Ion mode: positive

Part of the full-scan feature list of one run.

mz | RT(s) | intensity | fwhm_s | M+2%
186.957 | 4 | 2.7e1 | 5 | -
128.951 | 6 | 4.4e1 | 3 | -
186.960 | 8 | 2.5e1 | 3 | -
114.969 | 8 | 1.6e1 | 8 | -
117.930 | 14 | 1.5e1 | 5 | -
142.967 | 16 | 1.5e1 | 5 | -
117.934 | 17 | 2.1e1 | 11 | -
114.968 | 17 | 1.3e1 | 4 | -
142.960 | 18 | 1.4e1 | 3 | -
186.951 | 19 | 2.2e1 | 8 | -
145.934 | 21 | 2.8e1 | 4 | -
128.949 | 22 | 4.6e1 | 28 | -
118.940 | 26 | 1.4e1 | 2 | -
117.935 | 27 | 2.0e1 | 2 | -
143.953 | 28 | 1.8e1 | 6 | -
113.965 | 28 | 3.8e1 | 15 | -
112.957 | 30 | 1.1e1 | 7 | -
145.931 | 30 | 2.4e1 | 4 | -
142.960 | 32 | 1.2e1 | 4 | -
130.966 | 32 | 3.3e1 | 3 | -
135.944 | 34 | 1.3e1 | 3 | -
130.966 | 37 | 3.8e1 | 4 | -
143.962 | 37 | 1.9e1 | 4 | -
145.931 | 39 | 2.9e1 | 4 | -
117.936 | 39 | 1.8e1 | 10 | -
146.163 | 41 | 7.4e1 | 5 | -
129.139 | 42 | 1.7e1 | 4 | -
116.988 | 42 | 3.0e1 | 4 | -
454.889 | 42 | 2.9e1 | 3 | -
613.861 | 43 | 7.6e1 | 4 | -
525.897 | 43 | 7.3e1 | 3 | -
610.877 | 43 | 7.0e1 | 4 | -
452.900 | 43 | 5.8e1 | 3 | -
756.830 | 43 | 5.5e1 | 3 | -
451.897 | 43 | 5.5e1 | 3 | -
757.812 | 43 | 4.8e1 | 4 | -
646.822 | 43 | 4.4e1 | 3 | -
901.766 | 43 | 3.3e1 | 3 | -
816.765 | 43 | 3.3e1 | 3 | -
265.927 | 43 | 2.2e1 | 3 | -
153.033 | 43 | 2.2e1 | 4 | -
556.850 | 43 | 7.6e1 | 4 | -
481.849 | 43 | 7.5e1 | 4 | -
411.918 | 43 | 7.1e1 | 4 | -
300.901 | 43 | 6.8e1 | 4 | -
482.856 | 43 | 6.2e1 | 4 | -
446.822 | 43 | 6.0e1 | 3 | -
110.316 | 43 | 5.3e1 | 3 | -
786.800 | 43 | 5.2e1 | 3 | -
226.984 | 43 | 4.7e1 | 4 | -
367.873 | 43 | 4.2e1 | 3 | -
583.892 | 43 | 4.2e1 | 3 | -
472.828 | 43 | 4.1e1 | 3 | -
263.931 | 43 | 3.8e1 | 3 | -
582.880 | 43 | 3.7e1 | 4 | -
726.859 | 43 | 3.7e1 | 2 | -
117.947 | 43 | 3.3e1 | 4 | -
243.012 | 43 | 3.2e1 | 3 | -
152.039 | 43 | 3.1e1 | 4 | -
110.679 | 43 | 3.0e1 | 3 | -
873.793 | 43 | 2.8e1 | 3 | -
369.868 | 43 | 2.6e1 | 3 | -
302.898 | 43 | 2.4e1 | 4 | -
149.958 | 43 | 2.3e1 | 5 | -
105.001 | 43 | 2.1e1 | 5 | -
730.818 | 43 | 1.7e1 | 3 | -
666.760 | 43 | 1.5e1 | 3 | -
244.005 | 43 | 1.3e1 | 2 | -
327.895 | 44 | 6.1e1 | 4 | -
100.024 | 44 | 5.1e1 | 5 | -
755.834 | 44 | 5.1e1 | 4 | -
587.801 | 44 | 4.7e1 | 4 | -
453.894 | 44 | 3.5e1 | 4 | -
676.798 | 44 | 3.2e1 | 3 | -
513.797 | 44 | 2.8e1 | 3 | -
285.890 | 44 | 5.2e1 | 5 | -
715.775 | 44 | 2.1e1 | 4 | -
196.871 | 48 | 7.8e1 | 5 | -
188.896 | 50 | 5.7e1 | 2 | -
296.068 | 51 | 7.4e1 | 3 | -
524.830 | 51 | 3.6e1 | 3 | -
304.150 | 51 | 2.6e1 | 3 | -
131.053 | 51 | 7.0e1 | 3 | -
305.134 | 51 | 5.4e1 | 5 | -
177.060 | 52 | 3.1e1 | 3 | -
158.920 | 53 | 2.2e1 | 3 | -
277.025 | 53 | 2.6e1 | 3 | -
120.065 | 55 | 4.3e1 | 3 | -
134.044 | 55 | 7.7e1 | 6 | -
163.059 | 55 | 7.5e1 | 3 | -
441.096 | 55 | 5.8e1 | 3 | -
1032.296 | 56 | 7.8e1 | 2 | -
448.161 | 56 | 5.9e1 | 3 | -
382.323 | 56 | 5.0e1 | 3 | -
187.105 | 56 | 4.3e1 | 2 | -
115.039 | 56 | 4.2e1 | 2 | -
1751.525 | 56 | 4.2e1 | 3 | -
541.134 | 56 | 3.2e1 | 3 | -
152.054 | 56 | 2.7e1 | 3 | -
106.048 | 56 | 2.5e1 | 4 | -
451.051 | 56 | 3.3e1 | 5 | -
265.013 | 57 | 7.2e1 | 2 | -
396.030 | 57 | 4.8e1 | 5 | -
837.120 | 57 | 3.4e1 | 3 | -
843.146 | 57 | 7.5e1 | 6 | -
519.002 | 57 | 3.8e1 | 4 | -
1581.323 | 57 | 3.3e1 | 3 | -
175.113 | 57 | 2.2e1 | 6 | -
569.111 | 58 | 2.8e1 | 3 | -
518.003 | 58 | 3.3e1 | 5 | -
143.033 | 58 | 2.2e1 | 5 | -
215.023 | 59 | 2.7e1 | 3 | -
624.048 | 59 | 2.6e1 | 5 | -
222.936 | 59 | 2.6e1 | 5 | -
501.034 | 59 | 6.0e1 | 6 | -
157.008 | 59 | 3.3e1 | 2 | -
553.050 | 59 | 3.1e1 | 6 | -
116.031 | 59 | 1.2e1 | 4 | -
102.054 | 60 | 2.5e1 | 10 | -
174.892 | 60 | 4.4e1 | 7 | -
463.066 | 60 | 2.3e1 | 6 | -
210.939 | 61 | 3.0e1 | 6 | -
212.845 | 61 | 2.6e1 | 4 | -
537.079 | 61 | 2.2e1 | 4 | -
476.159 | 62 | 4.2e1 | 6 | -
105.107 | 63 | 1.7e1 | 2 | -
212.841 | 63 | 1.4e1 | 4 | -
549.095 | 63 | 1.3e1 | 3 | -
145.046 | 63 | 1.9e1 | 2 | -
489.187 | 64 | 3.9e1 | 6 | -
475.181 | 64 | 2.4e1 | 5 | -
738.151 | 64 | 3.1e1 | 9 | -
553.059 | 64 | 2.4e1 | 3 | -
335.070 | 64 | 1.9e1 | 5 | -
210.943 | 65 | 1.9e1 | 5 | -
219.026 | 66 | 1.3e1 | 5 | -
203.047 | 67 | 1.6e1 | 7 | -
397.042 | 67 | 1.6e1 | 4 | -
175.116 | 67 | 1.3e1 | 7 | -
291.020 | 67 | 2.1e1 | 5 | -
264.023 | 68 | 2.9e1 | 4 | -
205.950 | 68 | 1.8e1 | 6 | -
101.022 | 68 | 1.2e1 | 5 | -
145.053 | 69 | 1.6e1 | 3 | -
321.950 | 69 | 1.2e1 | 3 | -
157.013 | 70 | 3.8e1 | 16 | -
141.960 | 70 | 1.6e1 | 4 | -
333.963 | 70 | 1.4e1 | 4 | -
215.015 | 70 | 4.1e1 | 5 | -
335.972 | 71 | 3.6e1 | 4 | -
189.033 | 71 | 2.2e1 | 5 | -
516.995 | 71 | 3.3e1 | 4 | -
242.984 | 71 | 2.0e1 | 6 | -
230.986 | 72 | 5.5e1 | 3 | -
205.946 | 72 | 1.5e1 | 4 | -
589.063 | 72 | 2.3e1 | 5 | -
476.156 | 72 | 1.5e1 | 5 | -
123.044 | 73 | 2.1e1 | 8 | -
138.056 | 73 | 1.6e1 | 3 | -
396.028 | 74 | 2.6e1 | 6 | -
127.036 | 74 | 2.1e1 | 5 | -
543.116 | 74 | 5.2e1 | 6 | -
276.116 | 75 | 7.6e1 | 4 | -
362.998 | 75 | 4.8e1 | 5 | -
147.073 | 75 | 3.9e1 | 3 | -
347.032 | 75 | 1.1e1 | 5 | -
230.993 | 76 | 4.1e1 | 4 | -
141.955 | 76 | 1.9e1 | 8 | -
129.015 | 77 | 4.9e1 | 8 | -
115.038 | 77 | 2.0e1 | 8 | -
268.950 | 77 | 1.6e1 | 2 | -
275.992 | 77 | 2.9e1 | 8 | -
158.962 | 77 | 1.3e1 | 7 | -
277.102 | 78 | 5.0e1 | 3 | -
514.117 | 78 | 3.7e1 | 5 | -
543.120 | 79 | 4.8e1 | 5 | -
174.075 | 79 | 1.8e1 | 2 | -
543.114 | 79 | 4.5e1 | 3 | -
102.054 | 79 | 1.2e1 | 13 | -
115.042 | 80 | 3.5e1 | 3 | -
101.022 | 80 | 2.9e1 | 6 | -
145.047 | 80 | 1.5e1 | 4 | -
136.060 | 80 | 7.1e1 | 3 | -
365.094 | 80 | 5.6e1 | 5 | -
112.047 | 80 | 1.9e1 | 3 | -
146.090 | 81 | 3.8e1 | 4 | -
147.030 | 81 | 1.5e1 | 3 | -
157.010 | 82 | 3.7e1 | 7 | -
141.958 | 82 | 2.6e1 | 4 | -
128.952 | 82 | 1.5e1 | 6 | -
261.056 | 84 | 3.4e1 | 7 | -
104.050 | 85 | 3.7e1 | 3 | -
141.955 | 85 | 2.1e1 | 5 | -
123.044 | 85 | 4.1e1 | 7 | -
157.014 | 86 | 4.0e1 | 4 | -
104.054 | 86 | 3.2e1 | 7 | -
269.977 | 86 | 1.7e1 | 5 | -
682.911 | 88 | 1.1e1 | 5 | -
452.997 | 88 | 2.1e1 | 5 | -
589.069 | 89 | 2.7e1 | 4 | -
143.034 | 90 | 4.5e1 | 8 | -
277.033 | 90 | 3.9e1 | 3 | -
125.021 | 90 | 3.5e1 | 5 | -
405.976 | 90 | 4.0e1 | 7 | -
141.016 | 90 | 3.1e1 | 8 | -
140.002 | 90 | 1.6e1 | 7 | -
227.015 | 91 | 6.9e1 | 8 | -
449.971 | 91 | 6.4e1 | 5 | -
222.059 | 91 | 4.1e1 | 5 | -
244.989 | 91 | 2.4e1 | 4 | -
115.035 | 91 | 1.7e1 | 8 | -
463.982 | 91 | 1.4e1 | 5 | -
113.023 | 91 | 5.0e1 | 7 | -
201.951 | 91 | 3.1e1 | 5 | -
439.993 | 92 | 5.0e1 | 6 | -
185.002 | 92 | 1.8e1 | 4 | -
410.022 | 92 | 1.1e1 | 4 | -
442.968 | 92 | 2.2e1 | 5 | -
440.982 | 93 | 5.4e1 | 7 | -
407.021 | 93 | 3.2e1 | 4 | -
175.026 | 93 | 2.6e1 | 13 | -
682.896 | 93 | 1.7e1 | 4 | -
189.121 | 93 | 1.6e1 | 4 | -
215.014 | 93 | 7.5e1 | 8 | -
147.027 | 93 | 4.3e1 | 8 | -
104.105 | 93 | 3.1e1 | 6 | -
287.976 | 93 | 2.8e1 | 6 | -
391.968 | 93 | 2.7e1 | 3 | -
230.989 | 94 | 6.9e1 | 9 | -
409.016 | 94 | 3.7e1 | 9 | -
263.015 | 94 | 1.5e1 | 4 | -
189.036 | 96 | 1.8e1 | 6 | -
113.961 | 96 | 1.6e1 | 13 | -
381.076 | 97 | 4.6e1 | 6 | -
141.958 | 97 | 3.6e1 | 8 | -
147.078 | 97 | 1.3e1 | 3 | -
133.054 | 97 | 1.3e1 | 3 | -
157.008 | 99 | 1.7e1 | 4 | -
228.969 | 100 | 2.9e1 | 4 | -
143.954 | 101 | 1.3e1 | 10 | -
544.131 | 103 | 2.3e1 | 5 | -
673.177 | 104 | 3.6e1 | 10 | -
129.019 | 104 | 1.7e1 | 7 | -
115.038 | 104 | 1.4e1 | 3 | -
114.966 | 104 | 1.4e1 | 5 | -
256.126 | 105 | 4.6e1 | 3 | -
130.967 | 105 | 2.5e1 | 6 | -
143.031 | 105 | 1.4e1 | 10 | -
127.034 | 106 | 1.4e1 | 4 | -
139.006 | 106 | 3.3e1 | 3 | -
814.262 | 107 | 1.4e1 | 2 | -
121.064 | 107 | 3.8e1 | 4 | -
158.960 | 107 | 3.6e1 | 16 | -
111.012 | 107 | 1.4e1 | 8 | -
696.078 | 108 | 5.1e1 | 4 | -
169.005 | 108 | 1.5e1 | 4 | -
439.088 | 108 | 1.1e1 | 4 | -
409.088 | 108 | 1.9e1 | 5 | -
344.102 | 108 | 1.4e1 | 4 | -
114.054 | 108 | 1.2e1 | 5 | -
128.948 | 109 | 2.1e1 | 4 | -
361.002 | 109 | 1.9e1 | 9 | -
186.949 | 109 | 1.2e1 | 5 | -
229.152 | 110 | 7.5e1 | 6 | -
148.052 | 110 | 2.1e1 | 5 | -
697.060 | 110 | 1.7e1 | 3 | -
190.068 | 110 | 1.3e1 | 5 | -
113.033 | 110 | 7.8e1 | 3 | -
416.015 | 111 | 2.9e1 | 3 | -
261.071 | 111 | 1.9e1 | 5 | -
159.027 | 111 | 1.2e1 | 8 | -
205.116 | 112 | 2.3e1 | 3 | -
166.060 | 112 | 6.3e1 | 8 | -
594.161 | 112 | 2.2e1 | 4 | -
217.948 | 112 | 2.1e1 | 5 | -
304.143 | 112 | 1.6e1 | 4 | -
213.121 | 112 | 1.4e1 | 3 | -
145.011 | 112 | 1.2e1 | 8 | -
666.062 | 113 | 5.8e1 | 3 | -
289.972 | 113 | 5.4e1 | 4 | -
524.196 | 113 | 3.4e1 | 5 | -
668.070 | 113 | 2.5e1 | 4 | -
407.994 | 113 | 6.9e1 | 4 | -
119.048 | 113 | 6.7e1 | 4 | -
269.158 | 113 | 6.1e1 | 3 | -
189.953 | 113 | 3.3e1 | 3 | -
152.059 | 113 | 2.7e1 | 5 | -
269.561 | 113 | 1.2e1 | 4 | -
113.963 | 114 | 3.5e1 | 13 | -
219.045 | 114 | 1.9e1 | 3 | -
139.006 | 114 | 1.2e1 | 3 | -
142.048 | 115 | 2.4e1 | 5 | -
241.151 | 115 | 5.5e1 | 3 | -
205.030 | 115 | 2.5e1 | 10 | -
170.043 | 116 | 5.0e1 | 5 | -
169.011 | 116 | 3.5e1 | 4 | -
463.259 | 117 | 1.1e1 | 3 | -
121.062 | 118 | 2.1e1 | 4 | -
241.148 | 120 | 4.9e1 | 5 | -
141.958 | 120 | 3.6e1 | 7 | -
219.130 | 120 | 2.7e1 | 3 | -
780.301 | 121 | 3.5e1 | 3 | -
649.212 | 121 | 1.4e1 | 5 | -
134.104 | 122 | 1.1e1 | 2 | -
284.099 | 122 | 7.8e1 | 4 | -
116.069 | 122 | 2.8e1 | 5 | -
474.209 | 123 | 1.9e1 | 4 | -
186.071 | 124 | 2.7e1 | 5 | -
241.155 | 126 | 4.1e1 | 8 | -
113.959 | 126 | 3.2e1 | 10 | -
114.965 | 126 | 1.3e1 | 7 | -
184.061 | 127 | 3.4e1 | 3 | -
307.077 | 127 | 1.5e1 | 3 | -
334.159 | 127 | 5.1e1 | 5 | -
141.958 | 127 | 4.3e1 | 11 | -
120.079 | 127 | 1.3e1 | 2 | -
251.103 | 128 | 1.7e1 | 3 | -
123.042 | 130 | 2.2e1 | 5 | -
338.075 | 130 | 1.5e1 | 5 | -
570.127 | 131 | 1.6e1 | 6 | -
130.967 | 132 | 3.5e1 | 16 | -
130.054 | 133 | 1.1e1 | 4 | -
491.181 | 135 | 2.3e1 | 4 | -
206.101 | 135 | 2.4e1 | 4 | -
160.073 | 136 | 7.7e1 | 2 | -
239.112 | 136 | 1.7e1 | 4 | -
113.961 | 138 | 3.9e1 | 15 | -
356.021 | 138 | 2.5e1 | 4 | -
383.148 | 138 | 2.1e1 | 4 | -
120.076 | 138 | 1.3e1 | 6 | -
166.081 | 139 | 1.8e1 | 10 | -
109.029 | 139 | 1.1e1 | 3 | -
141.054 | 139 | 1.7e1 | 4 | -
158.959 | 140 | 6.3e1 | 22 | -
286.141 | 140 | 5.1e1 | 5 | -
130.963 | 140 | 3.4e1 | 10 | -
388.208 | 140 | 3.4e1 | 4 | -
111.018 | 140 | 1.6e1 | 13 | -
283.125 | 140 | 5.2e1 | 3 | -
141.959 | 140 | 3.8e1 | 14 | -
179.050 | 140 | 1.8e1 | 5 | -
186.956 | 142 | 2.4e1 | 7 | -
127.067 | 142 | 1.5e1 | 2 | -
462.214 | 142 | 1.1e1 | 3 | -
459.203 | 144 | 4.3e1 | 5 | -
114.972 | 144 | 1.8e1 | 3 | -
158.962 | 147 | 6.5e1 | 3 | -
143.067 | 147 | 2.2e1 | 4 | -
121.086 | 147 | 1.5e1 | 4 | -
138.053 | 147 | 3.7e1 | 3 | -
130.967 | 147 | 3.6e1 | 8 | -
443.153 | 149 | 3.2e1 | 3 | -
452.164 | 150 | 2.2e1 | 3 | -
219.965 | 151 | 3.4e1 | 4 | -
107.048 | 152 | 3.3e1 | 4 | -
103.051 | 153 | 5.9e1 | 2 | -
745.364 | 154 | 3.8e1 | 5 | -
186.957 | 154 | 2.2e1 | 4 | -
158.960 | 155 | 6.5e1 | 14 | -
137.058 | 155 | 5.0e1 | 2 | -
338.099 | 155 | 4.3e1 | 5 | -
311.122 | 155 | 5.9e1 | 3 | -
141.957 | 155 | 3.9e1 | 7 | -
179.067 | 155 | 2.5e1 | 2 | -
348.176 | 156 | 2.4e1 | 3 | -
375.182 | 156 | 1.3e1 | 4 | -
362.185 | 156 | 1.7e1 | 2 | -
145.927 | 156 | 1.1e1 | 4 | -
206.045 | 157 | 2.9e1 | 4 | -
369.994 | 158 | 5.2e1 | 3 | -
169.047 | 158 | 3.9e1 | 3 | -
317.170 | 158 | 2.8e1 | 4 | -
137.023 | 158 | 1.6e1 | 4 | -
261.040 | 159 | 3.6e1 | 4 | -
203.137 | 159 | 6.6e1 | 3 | -
370.999 | 159 | 2.7e1 | 4 | -
171.064 | 160 | 2.5e1 | 2 | -
195.121 | 160 | 2.4e1 | 4 | -
128.950 | 162 | 4.4e1 | 30 | -
242.098 | 162 | 7.1e1 | 3 | -
202.106 | 162 | 4.8e1 | 4 | -
157.999 | 163 | 1.6e1 | 8 | -
517.216 | 164 | 1.2e1 | 5 | -
279.132 | 164 | 5.2e1 | 3 | -
132.098 | 164 | 1.7e1 | 3 | -
111.018 | 165 | 2.2e1 | 23 | -
115.964 | 165 | 1.2e1 | 3 | -
516.223 | 165 | 2.6e1 | 6 | -
404.143 | 166 | 6.3e1 | 6 | -
237.117 | 166 | 1.2e1 | 3 | -
243.135 | 167 | 3.0e1 | 3 | -
128.951 | 169 | 3.7e1 | 3 | -
114.974 | 169 | 1.2e1 | 4 | -
141.959 | 169 | 3.7e1 | 18 | -
159.028 | 170 | 3.0e1 | 4 | -
132.101 | 171 | 3.0e1 | 3 | -
113.965 | 174 | 5.6e1 | 12 | -
363.157 | 174 | 6.0e1 | 2 | -
179.121 | 174 | 1.3e1 | 2 | -
128.953 | 175 | 3.5e1 | 4 | -
